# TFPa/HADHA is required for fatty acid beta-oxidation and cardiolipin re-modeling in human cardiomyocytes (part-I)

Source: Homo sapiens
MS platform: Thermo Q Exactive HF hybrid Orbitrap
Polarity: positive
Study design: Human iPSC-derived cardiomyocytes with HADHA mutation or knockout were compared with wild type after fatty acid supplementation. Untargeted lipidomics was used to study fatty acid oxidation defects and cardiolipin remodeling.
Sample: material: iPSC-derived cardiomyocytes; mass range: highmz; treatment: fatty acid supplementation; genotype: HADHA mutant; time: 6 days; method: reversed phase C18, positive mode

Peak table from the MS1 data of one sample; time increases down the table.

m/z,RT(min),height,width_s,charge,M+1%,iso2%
1237.7760,4.97,2.2e5,3,-,-,-
1933.8765,4.97,2.1e5,3,1,177,-
1950.3825,4.97,2.1e5,7,-,-,-
1613.1008,4.97,2.1e5,3,-,-,-
1954.8774,4.97,2.0e5,4,1,136,-
1985.8821,4.97,1.9e5,3,1,89,-
1976.8845,4.97,1.8e5,3,1,121,-
1650.0925,4.97,1.8e5,3,-,-,-
1608.1020,4.97,1.7e5,5,-,-,-
1915.8624,4.97,1.7e5,3,-,-,-
1941.3784,4.97,1.7e5,4,-,-,-
1978.3717,4.97,1.7e5,4,1,132,-
1967.8688,4.97,1.7e5,3,-,-,-
1980.8623,4.97,1.5e5,11,-,-,-
1599.5863,4.97,1.5e5,3,1,92,-
1997.8839,4.97,1.5e5,3,-,-,-
1627.5922,4.97,1.4e5,3,-,-,-
1618.6148,4.97,1.4e5,3,-,-,-
1530.5755,4.97,1.2e5,5,-,-,-
1210.3535,4.97,9.3e4,3,-,-,-
1236.3136,4.97,5.8e4,5,-,-,-
1644.1005,4.98,3.7e5,3,-,-,-
1542.5884,4.98,2.9e5,3,-,-,-
1544.5994,4.98,2.9e5,5,1,57,59
1583.5964,4.98,2.3e5,5,-,-,-
1988.8633,4.98,1.8e5,4,-,-,-
1983.8847,4.98,1.2e5,8,2,194,-
1990.8564,4.98,9.8e4,5,1,87,-
1947.3868,4.99,3.3e5,3,1,106,74
1947.8805,4.99,2.7e5,5,2,131,-
1601.1689,4.99,2.6e5,3,-,-,-
1938.8687,4.99,2.5e5,2,-,-,-
1476.1091,4.99,2.3e5,2,-,-,-
1964.3812,4.99,1.9e5,3,2,162,-
1973.3780,4.99,1.9e5,8,2,155,-
1970.8958,4.99,1.8e5,3,-,-,-
1957.8834,4.99,1.7e5,4,1,164,-
1585.0995,4.99,1.5e5,5,-,-,-
1580.1507,5.00,4.5e5,3,-,-,-
1502.0141,5.00,3.1e5,3,1,108,-
1951.3767,5.00,2.5e5,6,1,77,-
1960.3871,5.00,2.3e5,5,2,133,-
1557.6079,5.00,2.3e5,5,1,95,-
1951.8680,5.00,2.1e5,9,-,-,-
1460.0617,5.00,2.1e5,3,1,72,-
1595.6115,5.00,2.1e5,2,1,82,-
1494.0537,5.00,1.9e5,2,1,86,-
1940.8663,5.00,1.9e5,5,-,-,-
1940.3844,5.00,1.9e5,5,-,-,-
1969.3905,5.00,1.5e5,4,2,153,-
1965.8821,5.00,1.5e5,7,-,-,-
1568.4634,5.00,1.4e5,3,-,-,-
1620.6042,5.00,1.3e5,2,-,-,-
1629.6094,5.00,1.2e5,3,-,-,-
1640.1611,5.00,1.1e5,3,-,-,-
1609.1023,5.00,9.9e4,4,-,-,-
1503.1177,5.00,8.8e4,2,-,-,-
1606.5942,5.01,1.4e5,5,-,-,-
1453.0998,5.01,9.7e4,2,-,-,-
1613.5933,5.01,8.3e4,2,-,-,-
1913.3491,5.01,8.3e4,3,-,-,-
1624.5938,5.01,8.0e4,2,-,-,-
1562.5806,5.01,6.9e4,4,-,-,-
1559.5918,5.02,2.4e5,5,1,65,-
1582.6104,5.02,2.2e5,5,-,-,-
1942.3497,5.02,2.1e5,7,-,-,-
1632.1069,5.02,2.0e5,4,-,-,-
1652.0849,5.02,1.6e5,2,-,-,-
1977.3647,5.02,1.3e5,5,-,-,-
1619.6039,5.02,1.3e5,5,-,-,-
1975.8572,5.02,1.2e5,2,-,-,-
1430.0212,5.02,1.1e5,3,-,-,-
1918.8473,5.02,1.0e5,5,-,-,-
1915.3753,5.02,1.0e5,3,-,-,-
1717.1139,5.02,9.9e4,2,-,-,-
1611.0945,5.02,8.9e4,3,2,99,-
1609.5781,5.02,7.3e4,3,-,-,-
1634.6134,5.02,7.1e4,2,-,-,-
1906.8543,5.02,6.9e4,6,-,-,-
1541.5691,5.02,6.3e4,4,-,-,-
1535.5897,5.02,6.2e4,2,-,-,-
1907.3412,5.02,6.0e4,7,-,-,-
1595.0744,5.03,3.6e5,2,-,-,-
1695.1426,5.03,2.8e5,2,1,113,66
1584.5885,5.03,2.0e5,5,1,48,50
1480.1285,5.03,1.7e5,2,-,-,-
1966.3539,5.03,1.5e5,5,-,-,-
1930.3529,5.03,1.5e5,8,-,-,-
1529.1367,5.03,1.5e5,2,-,-,-
1281.8011,5.03,1.2e5,5,1,87,-
1452.1013,5.03,1.1e5,4,-,-,-
1719.1235,5.03,1.1e5,2,-,-,-
1636.0852,5.03,1.1e5,7,-,-,-
1449.0731,5.03,9.2e4,3,-,-,-
1702.0973,5.03,9.2e4,3,-,-,-
1597.5894,5.03,8.8e4,6,-,-,-
1636.5815,5.03,8.2e4,2,-,-,-
1549.5842,5.03,7.6e4,7,-,-,-
1479.0257,5.03,6.9e4,3,-,-,-
1456.0369,5.04,3.4e5,4,1,93,37
1617.1739,5.04,3.3e5,2,-,-,-
1486.0874,5.04,3.1e5,3,1,83,-
1551.5667,5.04,1.9e5,4,-,-,-
1303.7860,5.04,1.3e5,4,1,99,-
1649.1391,5.04,1.1e5,2,-,-,-
1670.1223,5.04,1.1e5,2,-,-,-
1979.8609,5.04,9.5e4,10,-,-,-
1997.3315,5.04,6.8e4,2,-,-,-
1577.0323,5.04,3.1e5,2,-,-,-
1503.0516,5.04,1.8e5,2,-,-,-
1941.8560,5.04,1.7e5,9,-,-,-
1699.0686,5.04,1.6e5,3,1,107,-
1575.5772,5.04,1.3e5,9,-,-,-
1297.8327,5.04,1.2e5,3,1,71,-
1920.8482,5.04,1.2e5,5,1,81,-
1778.1498,5.04,8.9e4,2,1,107,-
1566.5605,5.04,8.7e4,3,-,-,-
1975.3279,5.04,8.3e4,2,-,-,-
1994.8508,5.04,8.2e4,3,-,-,-
1582.5696,5.04,8.0e4,2,-,-,-
1271.8169,5.04,6.6e4,3,1,62,-
1984.3349,5.04,6.1e4,2,-,-,-
1945.3558,5.05,1.3e5,5,2,152,-
1598.0081,5.05,7.8e4,3,1,98,-
1637.5835,5.05,4.4e4,4,-,-,-
1934.3493,5.06,1.8e5,4,1,158,-
1933.8449,5.06,1.7e5,4,-,-,-
1908.8480,5.06,8.1e4,5,-,-,-
1912.8215,5.06,6.7e4,2,2,140,-
1329.7989,5.06,4.8e4,4,1,84,-
1935.8428,5.06,2.3e5,4,1,101,-
1948.3473,5.06,2.3e5,4,-,-,-
1951.3457,5.06,1.8e5,3,1,86,76
1585.1258,5.06,1.8e5,3,-,-,-
1675.1591,5.06,1.7e5,5,-,-,-
1561.5883,5.06,1.6e5,5,1,84,-
1550.5706,5.06,1.5e5,5,-,-,-
1922.3495,5.06,1.4e5,5,2,121,-
1574.5696,5.06,1.4e5,4,-,-,-
1451.1202,5.06,1.3e5,3,-,-,-
1969.8398,5.06,1.1e5,4,-,-,-
1969.3465,5.06,1.0e5,2,-,-,-
1532.3681,5.06,9.3e4,2,-,-,-
1989.3534,5.06,9.2e4,10,-,-,-
1915.3408,5.06,9.1e4,2,-,-,-
1579.5583,5.06,8.9e4,3,-,-,-
1999.3393,5.06,8.3e4,2,-,-,-
1460.1077,5.06,8.3e4,2,-,-,-
1982.3493,5.06,7.9e4,2,-,-,-
1439.0209,5.06,7.9e4,3,-,-,-
1974.3359,5.06,7.0e4,2,-,-,-
1504.0377,5.07,3.3e5,4,1,87,-
1476.1336,5.07,3.2e5,5,1,86,-
1942.8627,5.07,1.8e5,7,2,129,-
1555.5661,5.07,1.6e5,3,-,-,-
1458.1101,5.07,1.5e5,3,-,-,-
1960.8472,5.07,1.5e5,4,1,91,77
1954.8576,5.07,1.5e5,5,2,143,-
1532.3119,5.07,1.4e5,3,1,91,-
1925.8605,5.07,1.4e5,3,2,141,-
1932.3600,5.07,1.4e5,4,2,136,-
1949.8357,5.07,1.2e5,4,2,136,-
1965.3488,5.07,1.2e5,3,-,-,-
1929.8460,5.07,1.0e5,5,1,152,-
1539.5758,5.07,9.0e4,5,1,121,-
1544.5850,5.07,8.5e4,2,-,-,-
1525.3183,5.07,7.9e4,2,-,-,-
1910.3485,5.07,7.7e4,3,2,124,-
1905.8367,5.07,4.4e4,5,-,-,-
1579.1534,5.08,4.5e5,2,-,-,-
1947.8545,5.08,3.1e5,3,-,-,-
1935.8682,5.08,3.0e5,3,1,76,-
1537.0542,5.08,3.0e5,4,1,64,-
1563.5835,5.08,2.9e5,3,1,82,41
1572.6052,5.08,2.7e5,3,1,79,-
1944.3655,5.08,2.2e5,5,-,-,-
1944.8588,5.08,2.1e5,4,1,95,-
1681.1356,5.08,2.0e5,6,-,-,-
1952.8702,5.08,1.9e5,4,-,-,-
1550.3712,5.08,1.9e5,3,-,-,-
1568.3941,5.08,1.7e5,4,1,92,-
1938.8383,5.08,1.7e5,4,1,87,-
1968.3701,5.08,1.6e5,3,-,-,-
1925.3554,5.08,1.6e5,2,1,119,-
1553.5966,5.08,1.5e5,2,-,-,-
1576.5798,5.08,1.5e5,5,1,71,-
1962.3538,5.08,1.3e5,6,1,127,-
1914.8413,5.08,1.1e5,4,-,-,-
1920.3517,5.08,1.0e5,4,-,-,-
1973.8319,5.08,8.6e4,3,-,-,-
1987.3561,5.08,8.4e4,8,-,-,-
1307.8151,5.08,8.1e4,5,1,68,-
1995.3448,5.08,8.0e4,6,-,-,-
1542.5726,5.08,4.3e4,3,-,-,-
1902.3324,5.08,4.1e4,4,-,-,-
1581.6210,5.09,1.4e5,3,-,-,-
1463.0853,5.09,1.2e5,4,-,-,-
1567.5786,5.09,1.0e5,5,1,115,-
1588.5737,5.09,9.9e4,6,-,-,-
1977.8606,5.09,8.5e4,3,-,-,-
1953.3823,5.10,1.1e5,3,-,-,-
1970.3694,5.10,1.1e5,3,1,102,-
1969.8665,5.10,1.1e5,3,1,110,-
1972.8672,5.10,9.7e4,7,-,-,-
1966.3667,5.10,8.5e4,5,2,202,-
1557.6091,5.10,6.4e4,2,1,122,-
1487.0280,5.10,5.8e4,3,-,-,-
1464.0367,5.11,3.6e5,4,1,96,47
1522.0797,5.11,3.5e5,5,1,89,-
1637.0979,5.11,2.6e5,5,1,85,59
1496.0495,5.11,2.6e5,4,1,121,-
1494.0817,5.11,2.4e5,4,1,69,-
1983.3632,5.11,1.2e5,2,1,70,-
1432.0387,5.11,1.0e5,4,1,95,-
1586.6127,5.11,9.7e4,4,1,110,-
1980.3633,5.11,9.0e4,4,1,130,-
1983.8590,5.11,8.9e4,5,-,-,-
1596.5828,5.11,8.5e4,4,-,-,-
1996.8653,5.11,8.4e4,4,-,-,-
1660.0967,5.11,7.8e4,7,-,-,-
1621.1018,5.12,4.2e5,2,1,125,-
1503.1590,5.12,4.1e5,3,-,-,-
1603.0766,5.12,3.0e5,3,-,-,-
1587.0689,5.12,2.8e5,3,-,-,-
1510.0824,5.12,2.7e5,4,-,-,-
1682.1361,5.12,2.2e5,5,1,50,26
1645.0997,5.12,1.6e5,2,-,-,-
1521.1016,5.12,1.4e5,7,-,-,-
1994.3660,5.12,1.2e5,3,-,-,-
1994.8803,5.12,1.0e5,4,-,-,-
1626.0559,5.12,1.0e5,4,-,-,-
1976.8660,5.12,1.0e5,7,-,-,-
1598.6000,5.12,9.8e4,3,1,81,71
1610.5825,5.12,8.1e4,4,2,281,-
1990.8504,5.12,7.8e4,4,1,92,-
1991.3621,5.12,7.3e4,4,1,108,-
1631.5889,5.12,6.5e4,3,-,-,-
1606.5878,5.12,6.3e4,2,1,154,-
1819.2430,5.12,5.0e4,3,-,-,-
1703.1327,5.12,3.9e5,3,1,99,43
1530.0523,5.12,2.8e5,4,1,117,-
1642.0896,5.12,1.4e5,4,1,140,105
1700.1818,5.12,1.1e5,3,-,-,-
1590.6159,5.12,1.0e5,7,-,-,-
1727.1291,5.12,9.3e4,2,-,-,-
1972.3834,5.12,8.5e4,4,1,89,110
1998.3601,5.12,7.7e4,5,-,-,-
1687.1291,5.12,7.1e4,3,1,81,-
1859.2676,5.12,6.8e4,3,-,-,-
1618.5777,5.12,6.2e4,4,-,-,-
1680.1188,5.12,5.9e4,4,-,-,-
1625.5860,5.12,5.8e4,6,1,156,-
1725.1066,5.12,5.8e4,2,-,-,-
1729.1485,5.13,2.6e5,3,1,87,-
1231.7613,5.13,2.2e5,4,1,66,-
1609.1388,5.13,2.2e5,6,-,-,-
1458.0566,5.13,2.0e5,3,1,77,49
1650.0794,5.13,2.0e5,4,1,106,-
1627.1739,5.13,1.5e5,4,-,-,-
1513.0429,5.13,1.2e5,2,-,-,-
1659.1308,5.13,1.2e5,3,-,-,-
1866.2618,5.13,1.2e5,3,1,122,59
1649.1415,5.13,9.3e4,7,-,-,-
1996.3705,5.13,8.3e4,4,-,-,-
1591.5849,5.13,8.3e4,4,1,87,-
1989.8796,5.13,8.3e4,7,-,-,-
1624.6024,5.13,8.1e4,3,1,109,-
1217.7881,5.13,7.3e4,3,-,-,-
1620.6020,5.13,7.0e4,5,-,-,-
1643.5903,5.13,5.0e4,5,2,294,-
1646.5889,5.13,4.7e4,5,-,-,-
1732.1570,5.13,4.4e4,2,-,-,-
1257.7876,5.14,1.3e5,5,1,90,42
1634.1129,5.14,1.0e5,4,1,95,-
1614.5929,5.14,8.5e4,5,-,-,-
1622.5945,5.14,7.6e4,5,-,-,-
1671.1264,5.14,7.1e4,3,-,-,-
1649.5965,5.14,4.7e4,3,-,-,-
1650.0892,5.15,1.8e5,6,1,120,-
1646.1240,5.15,1.7e5,4,-,-,-
1992.3824,5.15,6.7e4,4,-,-,-
1619.0740,5.15,5.1e4,4,-,-,-
1753.1421,5.15,4.4e4,3,-,-,-
1601.0531,5.16,8.9e4,3,-,-,-
1981.3946,5.16,7.2e4,2,-,-,-
1579.5774,5.16,7.1e4,2,-,-,-
1632.6017,5.16,6.4e4,4,1,95,-
1498.0660,5.16,6.1e4,4,1,94,-
1604.6066,5.16,5.9e4,4,-,-,-
1636.6031,5.16,5.6e4,5,1,78,-
1565.1681,5.16,2.9e5,3,-,-,-
1506.0513,5.16,2.4e5,3,1,89,-
1610.1767,5.16,2.0e5,5,1,105,-
1539.0611,5.16,1.9e5,3,-,-,-
1546.1206,5.16,1.5e5,4,1,109,-
1975.8828,5.16,1.4e5,5,-,-,-
1963.3773,5.16,1.3e5,2,-,-,-
1964.8883,5.16,1.1e5,7,-,-,-
1668.1103,5.16,9.9e4,4,-,-,-
1467.0640,5.16,9.9e4,5,1,56,-
1995.3819,5.16,9.8e4,5,-,-,-
1582.6195,5.16,9.8e4,2,-,-,-
1979.3623,5.16,9.3e4,5,-,-,-
1635.0841,5.16,9.0e4,2,-,-,-
1984.8745,5.16,9.0e4,6,1,98,93
1938.8709,5.16,8.9e4,2,-,-,-
1978.8762,5.16,8.5e4,6,-,-,-
1586.6276,5.16,8.3e4,3,-,-,-
1971.8866,5.16,8.3e4,4,-,-,-
1941.8929,5.16,7.9e4,5,-,-,-
1995.8824,5.16,7.8e4,3,-,-,-
1997.8761,5.16,7.8e4,5,-,-,-
1958.3850,5.16,7.3e4,2,-,-,-
1604.5827,5.16,7.2e4,5,1,64,-
1955.8582,5.16,7.1e4,3,-,-,-
1672.0721,5.16,6.7e4,2,1,86,-
1598.6237,5.16,6.1e4,2,-,-,-
1216.3720,5.16,5.7e4,3,-,-,-
1621.5913,5.16,5.7e4,3,-,-,-
1627.6001,5.16,5.6e4,2,-,-,-
1990.3594,5.16,5.6e4,5,-,-,-
1565.6184,5.16,5.4e4,2,-,-,-
1571.5879,5.16,5.0e4,3,-,-,-
1279.7838,5.17,1.3e5,4,1,69,-
1203.3578,5.17,7.8e4,5,2,102,-
1615.5929,5.17,7.6e4,2,-,-,-
1556.5992,5.17,7.0e4,5,-,-,-
1561.6039,5.17,6.9e4,3,-,-,-
1601.5981,5.17,6.1e4,5,-,-,-
1950.8717,5.17,5.6e4,3,-,-,-
1582.1725,5.18,3.4e5,3,-,-,-
1616.1491,5.18,1.9e5,4,1,126,-
1643.1765,5.18,8.4e4,2,-,-,-
1623.5964,5.18,7.9e4,3,-,-,-
1617.5981,5.18,7.4e4,7,-,-,-
1988.8757,5.18,7.4e4,3,-,-,-
1638.6119,5.18,7.0e4,3,-,-,-
1544.5970,5.18,7.0e4,2,-,-,-
1647.5987,5.18,6.2e4,5,-,-,-
1675.0636,5.19,9.8e4,5,1,116,-
1667.5921,5.19,5.8e4,2,-,-,-
1660.6027,5.19,4.8e4,3,2,207,-
1652.5921,5.19,4.0e4,3,-,-,-
1654.5969,5.19,3.4e4,5,-,-,-
1484.1314,5.19,2.7e5,2,1,100,-
1686.0994,5.19,1.1e5,3,1,92,46
1743.1371,5.19,7.5e4,2,1,116,-
1283.7933,5.19,7.2e4,3,1,84,-
1719.1157,5.19,4.6e4,2,-,-,-
1663.1161,5.20,4.4e5,3,1,118,76
1679.1339,5.20,4.1e5,2,1,89,102
1677.0957,5.20,3.2e5,3,1,87,-
1725.1036,5.20,2.4e5,3,1,133,-
1695.1406,5.20,2.1e5,3,1,88,54
1721.1540,5.20,1.9e5,4,1,118,71
1505.1369,5.20,1.4e5,1,-,-,-
1635.1347,5.20,1.2e5,2,-,-,-
1747.0867,5.20,8.8e4,2,1,124,-
1461.1460,5.20,8.5e4,2,-,-,-
1751.1057,5.20,7.8e4,2,1,104,-
1715.1173,5.20,4.6e4,2,-,-,-
1822.1033,5.21,2.2e5,2,1,119,72
1243.8036,5.21,3.9e4,4,-,-,-
1261.8142,5.22,4.1e5,3,1,73,41
1826.1451,5.22,1.7e5,3,1,94,48
1612.2038,5.22,1.5e5,3,-,-,-
1821.1952,5.22,1.0e5,2,-,-,-
1750.1911,5.22,7.7e4,2,-,-,-
1549.2055,5.23,2.8e5,2,-,-,-
1670.2150,5.23,2.7e5,4,1,110,-
1405.1104,5.23,1.2e5,3,-,-,-
1507.1494,5.23,1.0e5,2,-,-,-
1617.2226,5.23,9.5e4,3,-,-,-
1484.1891,5.24,3.4e5,2,1,119,-
1442.0972,5.25,4.4e5,3,1,62,38
1631.2163,5.25,2.9e5,4,-,-,-
1483.0790,5.25,2.3e5,2,-,-,-
1440.0387,5.25,1.9e5,2,1,79,-
1514.0685,5.25,1.7e5,3,-,-,-
1477.6091,5.25,1.4e5,2,-,-,-
1495.1232,5.26,3.1e5,4,-,-,-
1398.0291,5.26,2.7e5,4,1,107,-
1496.6381,5.26,1.3e5,2,-,-,-
1618.1792,5.27,4.4e5,3,1,94,-
1449.2595,5.27,3.5e5,2,-,-,-
1642.1272,5.27,2.4e5,2,-,-,-
1851.3306,5.27,1.5e5,2,-,-,-
1556.0887,5.28,3.3e5,3,1,119,-
1585.1343,5.29,3.5e5,3,-,-,-
1624.1419,5.30,3.6e5,4,-,-,-
1424.0462,5.30,2.1e5,5,-,-,-
1858.3620,5.30,2.2e5,4,-,-,-
1858.8574,5.30,2.2e5,3,-,-,-
1543.0944,5.31,4.3e5,3,-,-,-
1495.5917,5.31,4.0e5,2,-,-,-
1468.4699,5.31,3.5e5,3,-,-,-
1426.0535,5.31,2.6e5,4,-,-,-
1881.8622,5.31,2.1e5,3,-,-,-
1582.1002,5.31,1.9e5,4,-,-,-
1895.3630,5.31,1.0e5,4,-,-,-
